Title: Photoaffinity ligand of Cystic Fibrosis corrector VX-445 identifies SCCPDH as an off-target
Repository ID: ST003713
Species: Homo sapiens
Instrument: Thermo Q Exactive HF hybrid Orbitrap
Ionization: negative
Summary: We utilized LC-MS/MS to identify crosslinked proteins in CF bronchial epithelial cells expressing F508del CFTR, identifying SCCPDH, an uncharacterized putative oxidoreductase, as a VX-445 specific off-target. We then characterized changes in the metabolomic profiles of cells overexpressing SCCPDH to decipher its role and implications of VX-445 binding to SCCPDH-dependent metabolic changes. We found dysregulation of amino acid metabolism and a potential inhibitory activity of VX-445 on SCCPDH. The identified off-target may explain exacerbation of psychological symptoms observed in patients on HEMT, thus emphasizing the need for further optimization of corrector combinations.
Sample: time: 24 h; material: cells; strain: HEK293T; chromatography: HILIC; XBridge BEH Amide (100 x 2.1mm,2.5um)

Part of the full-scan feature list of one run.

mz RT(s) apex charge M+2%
190.928 952 6.9e4 - -
121.040 953 3.8e4 - -
174.956 953 2.2e5 - -
91.030 953 3.2e4 - -
116.928 954 6.0e4 - -
107.025 954 5.8e4 - -
174.956 954 2.4e5 - -
191.019 954 1.2e5 - -
132.867 955 1.0e5 - -
112.985 955 2.2e5 - -
134.047 955 6.9e4 - -
146.965 955 6.2e4 - -
174.956 956 2.3e5 - -
191.019 956 1.2e5 - -
78.959 956 1.1e5 - -
146.938 956 4.5e4 - -
109.040 957 4.7e4 - -
89.024 957 2.4e5 - -
116.928 958 5.4e4 - -
104.025 958 4.7e4 - -
91.030 958 3.2e4 - -
106.041 958 8.3e4 - -
132.867 959 1.2e5 - -
134.046 959 6.7e4 - -
107.025 959 5.6e4 - -
174.956 960 2.3e5 - -
132.867 960 9.9e4 - -
146.965 960 6.5e4 - -
116.928 961 6.2e4 - -
78.959 961 1.0e5 - -
109.040 961 4.3e4 - -
89.024 962 2.3e5 - -
112.985 962 2.3e5 - -
191.019 962 1.2e5 - -
132.867 962 1.1e5 - -
78.959 962 1.1e5 - -
91.030 963 3.3e4 - -
191.019 963 1.1e5 - -
106.041 963 7.2e4 - -
109.040 964 4.6e4 - -
132.867 966 1.1e5 - -
106.041 966 9.7e4 - -
190.928 966 7.1e4 - -
134.864 966 6.6e4 - -
107.025 966 5.9e4 - -
104.025 966 5.1e4 - -
109.040 966 4.5e4 - -
191.019 966 1.2e5 - -
134.047 966 7.1e4 - -
90.010 966 6.6e4 - -
91.030 967 3.5e4 - -
95.025 967 3.7e4 - -
78.959 967 1.0e5 - -
134.865 968 4.0e4 - -
91.030 968 3.4e4 - -
78.959 969 1.0e5 - -
116.928 969 5.9e4 - -
132.867 970 1.1e5 - -
90.010 970 6.2e4 - -
107.025 970 6.0e4 - -
106.041 971 9.1e4 - -
235.926 971 6.4e4 - -
174.956 972 2.3e5 - -
190.928 973 7.0e4 1 -
116.928 974 5.8e4 - -
95.025 974 4.2e4 - -
146.965 975 6.9e4 - -
89.024 975 2.6e5 - -
132.867 975 1.1e5 - -
134.047 975 6.8e4 - -
107.025 975 6.7e4 1 -
121.040 975 3.9e4 - -
191.019 976 1.1e5 - -
190.928 976 6.6e4 - -
78.959 977 1.0e5 - -
109.040 977 4.8e4 1 -
134.047 977 7.0e4 - -
190.928 978 6.7e4 - -
90.010 979 6.2e4 - -
112.985 979 2.4e5 - -
121.040 979 3.5e4 - -
146.938 980 4.6e4 - -
132.867 981 1.2e5 - -
78.959 981 1.1e5 - -
191.019 981 1.1e5 - -
91.030 981 3.7e4 - -
107.025 981 5.8e4 - -
174.956 981 2.4e5 - -
89.024 981 2.3e5 - -
190.928 982 6.9e4 - -
132.867 982 1.1e5 - -
91.030 983 3.2e4 - -
89.024 984 2.4e5 - -
106.041 984 9.2e4 - -
90.010 984 5.8e4 - -
112.985 984 2.3e5 - -
107.025 984 6.2e4 - -
174.956 984 2.3e5 - -
132.867 985 1.2e5 - -
134.047 985 7.3e4 - -
104.025 985 4.5e4 - -
191.019 985 1.0e5 - -
174.956 986 2.2e5 - -
116.928 986 5.9e4 - -
109.040 986 4.8e4 - -
190.928 986 6.3e4 - -
91.030 987 3.5e4 - -
78.959 987 1.0e5 - -
104.025 987 5.3e4 - -
96.970 988 2.8e5 - -
78.959 988 1.0e5 - -
174.956 988 2.4e5 - -
107.025 988 5.8e4 - -
89.024 988 2.4e5 - -
132.867 988 1.2e5 - -
106.041 989 8.5e4 - -
190.928 989 6.5e4 - -
116.025 989 3.1e4 - -
107.025 990 6.1e4 - -
96.970 991 2.7e5 - -
90.010 991 6.1e4 - -
112.985 991 2.3e5 - -
78.959 991 1.1e5 - -
107.025 991 5.8e4 - -
146.938 991 4.7e4 - -
174.956 991 2.3e5 - -
191.019 992 1.0e5 - -
190.928 992 6.5e4 - -
190.928 994 6.8e4 - -
96.970 994 2.8e5 - -
106.041 994 1.0e5 - -
116.928 994 6.0e4 - -
91.030 995 3.3e4 - -
90.010 995 6.6e4 - -
89.024 995 2.3e5 - -
109.040 995 4.6e4 - -
109.040 996 5.1e4 - -
96.970 996 2.8e5 - -
78.959 996 9.6e4 - -
146.965 996 7.1e4 - -
78.959 996 1.0e5 - -
107.025 996 6.2e4 - -
132.867 997 1.2e5 - -
134.047 997 7.1e4 - -
91.030 998 3.7e4 - -
190.928 999 7.1e4 1 -
146.965 999 6.9e4 - -
106.041 999 9.3e4 - -
96.970 999 2.7e5 - -
109.040 1000 4.5e4 - -
112.985 1000 2.3e5 - -
190.928 1000 6.5e4 - -
121.040 1000 3.6e4 - -
78.959 1002 1.0e5 - -
116.928 1002 6.3e4 - -
104.025 1002 5.2e4 - -
96.970 1002 2.8e5 - -
174.956 1003 2.2e5 - -
146.965 1003 6.7e4 - -
106.041 1004 7.4e4 - -
96.970 1004 2.8e5 - -
109.040 1004 4.3e4 - -
146.965 1005 6.6e4 - -
106.041 1005 6.3e4 - -
78.959 1005 1.0e5 - -
191.019 1006 9.9e4 - -
174.956 1006 2.3e5 - -
132.867 1007 1.2e5 - -
89.024 1007 2.4e5 - -
191.019 1007 8.9e4 - -
146.965 1007 7.3e4 - -
109.040 1008 4.5e4 - -
90.010 1009 6.1e4 - -
112.985 1009 2.3e5 - -
132.867 1009 1.1e5 - -
134.047 1009 6.7e4 - -
132.867 1011 1.1e5 - -
134.047 1011 6.8e4 - -
116.928 1011 5.2e4 - -
174.956 1012 2.3e5 - -
191.019 1012 9.0e4 - -
121.040 1012 4.1e4 - -
107.025 1013 5.8e4 - -
96.970 1013 2.8e5 - -
112.985 1013 2.3e5 - -
132.867 1013 1.3e5 - -
190.928 1013 6.6e4 - -
90.010 1013 6.5e4 - -
174.956 1013 2.2e5 - -
146.938 1013 4.5e4 - -
96.970 1014 2.7e5 - -
132.867 1015 1.1e5 - -
174.956 1015 2.3e5 - -
107.025 1015 6.2e4 - -
90.010 1016 6.5e4 - -
96.970 1016 2.8e5 - -
78.959 1017 1.0e5 - -
134.047 1017 6.4e4 - -
132.867 1017 1.1e5 - -
95.025 1017 4.2e4 - -
